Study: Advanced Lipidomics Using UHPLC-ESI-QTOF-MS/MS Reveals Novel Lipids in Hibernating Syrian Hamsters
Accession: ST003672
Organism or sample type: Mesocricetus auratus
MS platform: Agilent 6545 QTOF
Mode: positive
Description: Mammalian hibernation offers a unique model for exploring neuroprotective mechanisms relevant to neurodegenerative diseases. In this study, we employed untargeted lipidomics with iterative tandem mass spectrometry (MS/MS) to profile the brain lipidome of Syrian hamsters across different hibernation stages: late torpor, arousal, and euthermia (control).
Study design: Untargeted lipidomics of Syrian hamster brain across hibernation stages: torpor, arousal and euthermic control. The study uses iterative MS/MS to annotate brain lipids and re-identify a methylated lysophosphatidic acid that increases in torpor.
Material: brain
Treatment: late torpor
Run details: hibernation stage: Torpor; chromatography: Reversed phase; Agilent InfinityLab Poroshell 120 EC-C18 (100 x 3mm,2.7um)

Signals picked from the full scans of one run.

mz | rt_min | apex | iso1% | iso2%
264.159 | 0.97 | 6.2e2 | - | -
189.134 | 0.99 | 1.5e3 | - | -
158.154 | 0.99 | 1.2e3 | - | -
319.169 | 0.99 | 7.5e2 | - | -
334.222 | 0.99 | 6.9e2 | - | -
361.224 | 0.99 | 6.0e2 | - | -
210.114 | 0.99 | 5.7e2 | - | -
323.164 | 0.99 | 5.7e2 | - | -
192.137 | 1.00 | 8.9e2 | - | -
527.256 | 1.00 | 8.1e2 | - | -
423.227 | 1.00 | 6.4e2 | - | -
114.110 | 1.00 | 6.3e2 | - | -
618.348 | 1.02 | 2.1e3 | - | -
659.374 | 1.02 | 1.6e3 | - | -
326.196 | 1.02 | 6.9e2 | - | -
215.176 | 1.02 | 6.0e2 | - | -
430.243 | 1.04 | 3.7e3 | 27 | -
176.122 | 1.04 | 3.5e3 | - | -
130.097 | 1.04 | 2.2e3 | - | -
305.001 | 1.04 | 1.8e3 | - | -
250.143 | 1.04 | 1.4e3 | - | -
130.087 | 1.05 | 2.0e3 | 17 | -
158.092 | 1.05 | 1.1e3 | - | -
400.292 | 1.05 | 7.9e2 | - | -
324.228 | 1.05 | 7.6e2 | - | -
489.297 | 1.09 | 2.8e3 | 36 | -
281.138 | 1.09 | 1.6e3 | - | -
543.343 | 1.09 | 1.5e3 | - | -
135.081 | 1.09 | 1.3e3 | - | -
180.903 | 1.09 | 1.2e3 | - | -
460.270 | 1.09 | 8.4e2 | - | -
453.168 | 1.09 | 7.8e2 | - | -
107.086 | 1.09 | 6.1e2 | - | -
178.123 | 1.12 | 1.7e3 | - | -
171.153 | 1.12 | 6.1e2 | - | -
133.098 | 1.12 | 6.0e2 | - | -
115.093 | 1.12 | 5.8e2 | - | -
599.390 | 1.14 | 2.4e3 | 32 | -
300.200 | 1.14 | 2.2e3 | - | -
327.232 | 1.14 | 2.1e3 | - | -
147.113 | 1.14 | 1.1e3 | - | -
235.180 | 1.14 | 9.2e2 | - | -
383.200 | 1.14 | 7.5e2 | - | -
435.266 | 1.14 | 6.3e2 | - | -
253.216 | 1.14 | 6.0e2 | - | -
189.160 | 1.15 | 8.9e2 | - | -
328.235 | 1.15 | 8.8e2 | - | -
228.037 | 1.15 | 6.6e2 | - | -
424.959 | 1.15 | 5.8e2 | - | -
301.221 | 1.17 | 7.7e2 | - | -
202.886 | 1.19 | 7.7e2 | - | -
367.224 | 1.19 | 7.7e2 | - | -
319.227 | 1.19 | 6.6e2 | - | -
177.123 | 1.19 | 6.2e2 | - | -
343.225 | 1.19 | 6.1e2 | - | -
355.069 | 1.19 | 5.7e2 | - | -
236.128 | 1.20 | 1.7e3 | 21 | -
214.123 | 1.20 | 1.4e3 | - | -
178.107 | 1.20 | 8.3e2 | - | -
252.159 | 1.20 | 7.5e2 | - | -
238.180 | 1.20 | 5.7e2 | - | -
272.259 | 1.22 | 1.2e3 | - | -
401.348 | 1.24 | 2.3e3 | - | -
111.076 | 1.24 | 9.8e2 | - | -
240.232 | 1.25 | 8.9e2 | - | -
376.306 | 1.25 | 8.6e2 | - | -
329.268 | 1.25 | 6.2e2 | - | -
325.222 | 1.25 | 5.8e2 | - | -
157.080 | 1.27 | 1.2e3 | - | -
327.078 | 1.27 | 8.8e2 | - | -
224.064 | 1.27 | 7.4e2 | - | -
401.284 | 1.27 | 6.8e2 | - | -
191.180 | 1.27 | 6.1e2 | - | -
417.332 | 1.27 | 5.9e2 | - | -
373.305 | 1.27 | 5.5e2 | - | -
223.064 | 1.29 | 2.7e3 | - | -
303.232 | 1.29 | 1.8e3 | - | -
384.773 | 1.29 | 1.3e3 | - | -
350.326 | 1.29 | 7.0e2 | - | -
294.206 | 1.32 | 3.6e3 | 26 | -
221.117 | 1.32 | 2.5e3 | - | -
403.316 | 1.32 | 1.6e3 | 35 | -
335.232 | 1.32 | 1.4e3 | - | -
327.253 | 1.34 | 1.3e3 | 34 | -
226.134 | 1.35 | 1.3e3 | - | -
157.107 | 1.35 | 5.6e2 | - | -
284.888 | 1.35 | 5.5e2 | - | -
297.242 | 1.37 | 7.3e2 | - | -
355.295 | 1.37 | 5.9e2 | - | -
298.347 | 1.42 | 7.7e2 | - | -
414.320 | 1.42 | 5.5e2 | - | -
299.222 | 1.44 | 8.0e2 | - | -
357.275 | 1.44 | 7.0e2 | - | -
288.253 | 1.49 | 1.0e3 | - | -
457.307 | 1.53 | 1.2e3 | 40 | -
515.358 | 1.53 | 1.1e3 | - | -
211.144 | 1.53 | 8.5e2 | - | -
256.299 | 1.53 | 7.3e2 | - | -
164.930 | 1.55 | 3.3e3 | - | -
511.397 | 1.55 | 1.7e3 | - | -
336.310 | 1.55 | 1.1e3 | - | -
277.238 | 1.55 | 1.0e3 | - | -
319.284 | 1.55 | 6.6e2 | - | -
178.108 | 1.55 | 6.5e2 | - | -
142.948 | 1.57 | 9.5e2 | - | -
469.393 | 1.57 | 8.8e2 | - | -
419.275 | 1.57 | 7.0e2 | - | -
460.293 | 1.57 | 6.7e2 | - | -
326.982 | 1.57 | 6.2e2 | - | -
362.289 | 1.57 | 5.7e2 | - | -
279.159 | 1.58 | 4.2e3 | 21 | -
114.092 | 1.58 | 3.6e3 | - | -
620.436 | 1.58 | 1.1e3 | - | -
301.141 | 1.58 | 1.1e3 | - | -
325.227 | 1.58 | 8.8e2 | - | -
363.310 | 1.58 | 7.0e2 | - | -
331.264 | 1.58 | 5.8e2 | - | -
252.123 | 1.60 | 1.0e3 | - | -
205.086 | 1.60 | 9.5e2 | - | -
331.217 | 1.60 | 8.1e2 | - | -
389.112 | 1.63 | 4.8e3 | 36 | -
372.311 | 1.63 | 4.1e3 | 27 | -
149.045 | 1.63 | 3.8e3 | - | -
298.083 | 1.63 | 3.7e3 | - | -
371.101 | 1.63 | 2.4e3 | - | -
281.051 | 1.63 | 2.3e3 | 27 | -
576.410 | 1.63 | 1.9e3 | 42 | -
299.080 | 1.63 | 1.9e3 | - | -
411.094 | 1.63 | 1.4e3 | - | -
207.032 | 1.63 | 1.2e3 | - | -
167.055 | 1.63 | 1.2e3 | - | -
592.265 | 1.65 | 2.4e3 | 31 | -
614.246 | 1.65 | 1.0e3 | - | -
636.227 | 1.65 | 7.9e2 | - | -
458.314 | 1.65 | 5.7e2 | - | -
532.384 | 1.67 | 4.0e3 | 29 | -
397.293 | 1.67 | 8.2e2 | - | -
357.299 | 1.68 | 1.6e3 | 28 | -
273.185 | 1.68 | 1.1e3 | - | -
280.228 | 1.68 | 6.9e2 | - | -
171.154 | 1.68 | 5.6e2 | - | -
546.283 | 1.70 | 1.2e3 | - | -
339.289 | 1.70 | 6.0e2 | - | -
371.327 | 1.72 | 3.2e3 | - | -
539.277 | 1.72 | 1.1e3 | - | -
429.380 | 1.72 | 9.1e2 | - | -
579.268 | 1.72 | 7.2e2 | - | -
440.358 | 1.72 | 6.7e2 | - | -
455.349 | 1.72 | 5.9e2 | - | -
395.277 | 1.73 | 2.6e3 | 17 | -
373.295 | 1.73 | 2.2e3 | - | -
230.248 | 1.73 | 1.0e3 | - | -
386.270 | 1.73 | 6.3e2 | - | -
502.338 | 1.73 | 6.1e2 | - | -
428.378 | 1.73 | 5.7e2 | - | -
412.253 | 1.73 | 5.6e2 | - | -
281.247 | 1.75 | 8.6e2 | - | -
129.109 | 1.75 | 8.4e2 | - | -
485.358 | 1.75 | 7.0e2 | - | -
399.317 | 1.77 | 1.4e3 | - | -
442.291 | 1.78 | 6.1e2 | - | -
441.333 | 1.80 | 1.7e3 | - | -
383.280 | 1.80 | 1.3e3 | - | -
468.308 | 1.80 | 1.2e3 | - | -
143.126 | 1.80 | 8.7e2 | - | -
254.138 | 1.82 | 1.3e3 | - | -
385.303 | 1.83 | 8.4e2 | - | -
356.280 | 1.85 | 3.7e3 | - | -
397.305 | 1.85 | 2.5e3 | - | -
349.306 | 1.85 | 7.6e2 | - | -
308.279 | 1.85 | 7.6e2 | - | -
403.232 | 1.87 | 3.0e3 | 22 | -
291.253 | 1.87 | 1.2e3 | - | -
329.160 | 1.87 | 9.4e2 | - | -
174.149 | 1.87 | 5.8e2 | - | -
288.290 | 1.88 | 3.6e3 | 18 | -
325.323 | 1.88 | 9.0e2 | - | -
462.289 | 1.88 | 8.1e2 | - | -
158.997 | 1.88 | 6.8e2 | - | -
485.348 | 1.88 | 6.4e2 | - | -
312.254 | 1.90 | 9.2e2 | - | -
324.326 | 1.90 | 6.1e2 | - | -
186.912 | 1.92 | 2.3e3 | - | -
298.274 | 1.92 | 1.9e3 | - | -
280.263 | 1.92 | 9.0e2 | - | -
472.343 | 1.93 | 2.3e3 | 40 | -
124.025 | 1.93 | 9.6e2 | - | -
678.478 | 1.93 | 7.3e2 | - | -
285.229 | 1.95 | 5.0e3 | - | -
258.279 | 1.95 | 6.9e2 | - | -
268.915 | 1.95 | 6.9e2 | - | -
171.157 | 1.95 | 6.0e2 | - | -
516.305 | 1.97 | 9.7e2 | - | -
634.451 | 1.97 | 9.7e2 | - | -
344.280 | 1.98 | 9.5e2 | - | -
411.321 | 2.00 | 8.9e2 | - | -
228.900 | 2.00 | 6.1e2 | - | -
390.321 | 2.02 | 1.8e3 | - | -
590.425 | 2.02 | 9.7e2 | 47 | -
356.287 | 2.02 | 9.5e2 | - | -
210.113 | 2.02 | 7.9e2 | - | -
566.322 | 2.02 | 7.8e2 | - | -
414.334 | 2.02 | 5.8e2 | - | -
570.256 | 2.03 | 1.7e3 | - | -
357.299 | 2.03 | 7.5e2 | - | -
474.260 | 2.03 | 6.0e2 | - | -
223.116 | 2.05 | 5.7e3 | - | -
520.338 | 2.05 | 4.0e3 | 34 | -
548.275 | 2.05 | 3.5e3 | - | -
452.277 | 2.05 | 2.8e3 | 32 | -
316.234 | 2.05 | 1.0e3 | - | -
400.343 | 2.05 | 6.7e2 | - | -
546.399 | 2.07 | 1.1e3 | 33 | -
590.322 | 2.08 | 2.7e3 | 46 | -
350.340 | 2.08 | 1.2e3 | - | -
214.253 | 2.08 | 1.0e3 | - | -
498.282 | 2.08 | 7.4e2 | - | -
398.232 | 2.10 | 4.1e3 | 31 | -
456.286 | 2.10 | 3.8e3 | 24 | -
454.347 | 2.10 | 2.3e3 | - | -
626.392 | 2.10 | 1.1e3 | - | -
524.277 | 2.12 | 3.3e3 | - | -
361.273 | 2.12 | 6.2e2 | - | -
287.208 | 2.13 | 1.2e3 | - | -
407.301 | 2.13 | 8.7e2 | - | -
776.571 | 2.13 | 6.2e2 | - | -
332.964 | 2.15 | 2.4e3 | - | -
140.002 | 2.15 | 9.7e2 | - | -
339.289 | 2.15 | 8.5e2 | - | -
566.321 | 2.17 | 4.4e3 | 33 | -
602.392 | 2.17 | 2.8e3 | 31 | -
370.296 | 2.17 | 6.3e2 | - | -
648.325 | 2.17 | 6.0e2 | - | -
272.295 | 2.18 | 3.4e3 | 24 | -
652.259 | 2.18 | 1.5e3 | 38 | -
228.179 | 2.18 | 1.4e3 | - | -
732.546 | 2.18 | 1.4e3 | - | -
758.204 | 2.18 | 1.3e3 | - | -
482.323 | 2.18 | 1.3e3 | - | -
690.215 | 2.18 | 1.1e3 | - | -
458.347 | 2.18 | 1.0e3 | - | -
564.246 | 2.18 | 8.9e2 | - | -
342.299 | 2.18 | 8.9e2 | - | -
612.245 | 2.18 | 8.5e2 | - | -
584.345 | 2.18 | 8.1e2 | - | -
668.231 | 2.18 | 7.6e2 | - | -
592.238 | 2.18 | 7.0e2 | - | -
712.193 | 2.18 | 6.7e2 | - | -
586.229 | 2.18 | 6.4e2 | - | -
666.433 | 2.20 | 1.5e3 | 26 | -
318.300 | 2.22 | 1.2e3 | - | -
542.321 | 2.22 | 9.5e2 | - | -
400.292 | 2.22 | 9.3e2 | - | -
263.082 | 2.22 | 6.3e2 | - | -
525.299 | 2.23 | 1.9e3 | - | -
688.520 | 2.23 | 1.6e3 | 40 | -
666.216 | 2.25 | 1.0e3 | - | -
734.203 | 2.25 | 9.6e2 | - | -
414.321 | 2.25 | 8.5e2 | - | -
560.346 | 2.25 | 6.9e2 | - | -
114.111 | 2.25 | 6.8e2 | - | -
688.197 | 2.25 | 6.7e2 | - | -
363.316 | 2.25 | 6.4e2 | - | -
484.280 | 2.25 | 5.6e2 | - | -
628.259 | 2.27 | 1.3e3 | - | -
305.268 | 2.27 | 7.3e2 | - | -
644.494 | 2.28 | 2.1e3 | - | -
149.045 | 2.30 | 5.5e3 | 14 | 11
167.055 | 2.30 | 4.7e3 | - | -
281.051 | 2.30 | 4.3e3 | - | -
521.183 | 2.30 | 3.0e3 | 51 | 29
480.157 | 2.30 | 2.5e3 | 40 | 30
207.032 | 2.30 | 1.9e3 | - | -
485.112 | 2.30 | 1.7e3 | 47 | -
282.051 | 2.30 | 1.4e3 | - | -
355.069 | 2.30 | 1.1e3 | - | -
574.314 | 2.30 | 7.9e2 | - | -
241.074 | 2.30 | 5.7e2 | - | -
478.293 | 2.32 | 4.2e3 | 24 | -
600.469 | 2.32 | 2.7e3 | 31 | -
500.275 | 2.32 | 8.9e2 | - | -
511.304 | 2.32 | 7.7e2 | - | -
357.240 | 2.32 | 5.6e2 | - | -
496.420 | 2.33 | 1.7e3 | - | -
444.403 | 2.33 | 1.6e3 | 31 | -
493.292 | 2.33 | 9.2e2 | - | -
258.279 | 2.33 | 8.3e2 | - | -
445.382 | 2.33 | 5.8e2 | - | -
491.370 | 2.35 | 1.1e3 | 41 | -
433.317 | 2.35 | 1.0e3 | - | -
570.355 | 2.35 | 8.6e2 | - | -
508.339 | 2.37 | 1.7e3 | 25 | -
171.155 | 2.37 | 6.4e2 | - | -
556.442 | 2.38 | 3.4e3 | - | -
435.287 | 2.38 | 2.2e3 | 33 | -
407.256 | 2.38 | 2.0e3 | - | -
377.235 | 2.38 | 1.1e3 | - | -
368.316 | 2.40 | 1.2e3 | 32 | -
373.212 | 2.42 | 5.0e3 | 21 | -
518.322 | 2.42 | 4.7e3 | 27 | -
455.214 | 2.42 | 3.3e3 | 24 | -
346.274 | 2.42 | 3.1e3 | - | -
554.393 | 2.42 | 2.6e3 | - | -
351.229 | 2.42 | 2.2e3 | 32 | -
413.204 | 2.42 | 2.2e3 | - | -
367.199 | 2.42 | 1.6e3 | - | -
395.305 | 2.42 | 1.6e3 | - | -
409.321 | 2.42 | 1.5e3 | - | -
493.169 | 2.42 | 1.3e3 | - | -
457.187 | 2.42 | 1.3e3 | - | -
347.277 | 2.42 | 1.2e3 | - | -
423.336 | 2.42 | 1.2e3 | - | -
561.159 | 2.42 | 1.1e3 | - | -
479.175 | 2.42 | 1.1e3 | - | -
459.379 | 2.42 | 1.1e3 | - | -
515.152 | 2.42 | 9.3e2 | - | -
499.176 | 2.42 | 7.7e2 | - | -
333.328 | 2.42 | 7.7e2 | - | -
458.189 | 2.42 | 7.4e2 | - | -
600.323 | 2.42 | 7.3e2 | - | -
511.201 | 2.42 | 6.6e2 | - | -
415.200 | 2.42 | 6.2e2 | - | -
437.351 | 2.42 | 6.1e2 | - | -
643.162 | 2.42 | 5.8e2 | - | -
577.131 | 2.42 | 5.7e2 | - | -
341.263 | 2.43 | 2.8e3 | - | -
317.247 | 2.43 | 1.5e3 | 35 | -
572.452 | 2.43 | 1.2e3 | - | -
495.206 | 2.43 | 9.7e2 | - | -
497.424 | 2.43 | 8.0e2 | - | -
141.113 | 2.50 | 6.4e2 | - | -
139.050 | 2.50 | 5.7e2 | - | -
298.274 | 2.52 | 3.8e3 | - | -
546.355 | 2.52 | 2.8e3 | 31 | -
399.357 | 2.52 | 1.4e3 | - | -
528.308 | 2.52 | 1.2e3 | - | -
356.326 | 2.52 | 1.1e3 | - | -
476.275 | 2.52 | 1.0e3 | - | -
457.410 | 2.52 | 7.3e2 | - | -
300.289 | 2.53 | 5.0e3 | 18 | -
282.279 | 2.53 | 1.7e3 | - | -
580.360 | 2.53 | 7.6e2 | - | -
342.336 | 2.55 | 1.2e3 | - | -
433.274 | 2.55 | 8.8e2 | - | -
161.096 | 2.55 | 8.4e2 | - | -
570.356 | 2.57 | 2.5e3 | 44 | -
379.240 | 2.57 | 8.0e2 | - | -
594.375 | 2.57 | 7.1e2 | - | -
185.079 | 2.57 | 5.8e2 | - | -
412.389 | 2.58 | 4.7e3 | 26 | -
322.274 | 2.58 | 2.0e3 | - | -
286.232 | 2.58 | 1.2e3 | - | -
258.181 | 2.58 | 9.8e2 | - | -
455.176 | 2.58 | 8.6e2 | - | -
507.200 | 2.58 | 6.6e2 | - | -
544.338 | 2.60 | 5.9e3 | 26 | -
580.408 | 2.60 | 5.8e3 | 28 | -
349.211 | 2.60 | 3.9e3 | 23 | -
371.101 | 2.60 | 3.1e3 | 37 | -
395.305 | 2.60 | 2.8e3 | 18 | -
431.214 | 2.60 | 2.6e3 | 21 | -
423.336 | 2.60 | 2.3e3 | - | -
443.305 | 2.60 | 2.2e3 | 32 | -
409.321 | 2.60 | 2.1e3 | 35 | -
429.290 | 2.60 | 2.1e3 | 24 | -
504.309 | 2.60 | 2.0e3 | 26 | -
457.321 | 2.60 | 1.5e3 | - | -
389.204 | 2.60 | 1.4e3 | - | -
428.372 | 2.60 | 1.4e3 | - | -
534.296 | 2.60 | 1.3e3 | - | -
343.195 | 2.60 | 1.2e3 | - | -
425.202 | 2.60 | 8.8e2 | - | -
478.328 | 2.60 | 8.6e2 | - | -
433.187 | 2.60 | 8.1e2 | - | -
603.299 | 2.60 | 7.9e2 | - | -
626.328 | 2.60 | 7.8e2 | - | -
471.208 | 2.60 | 7.3e2 | - | -
706.273 | 2.60 | 6.2e2 | - | -
686.262 | 2.60 | 5.9e2 | - | -
600.324 | 2.62 | 4.4e3 | 27 | -
560.310 | 2.62 | 1.2e3 | - | -
638.279 | 2.62 | 1.1e3 | - | -
540.304 | 2.62 | 8.3e2 | - | -
671.200 | 2.63 | 7.6e2 | - | -
526.291 | 2.63 | 7.0e2 | - | -
528.308 | 2.65 | 4.9e3 | 33 | -
279.093 | 2.65 | 1.2e3 | - | -
550.290 | 2.65 | 1.1e3 | - | -
572.370 | 2.67 | 9.4e2 | - | -
325.234 | 2.68 | 4.9e3 | 22 | -
316.321 | 2.68 | 1.8e3 | - | -
341.209 | 2.68 | 1.1e3 | - | -
410.374 | 2.70 | 5.5e3 | 23 | -
498.256 | 2.70 | 4.4e3 | 21 | -
502.290 | 2.70 | 3.4e3 | 25 | -
302.305 | 2.70 | 2.3e3 | 23 | -
352.321 | 2.70 | 1.9e3 | 31 | -
368.353 | 2.70 | 1.9e3 | 27 | -
319.284 | 2.70 | 1.6e3 | - | -
524.272 | 2.70 | 1.4e3 | - | -
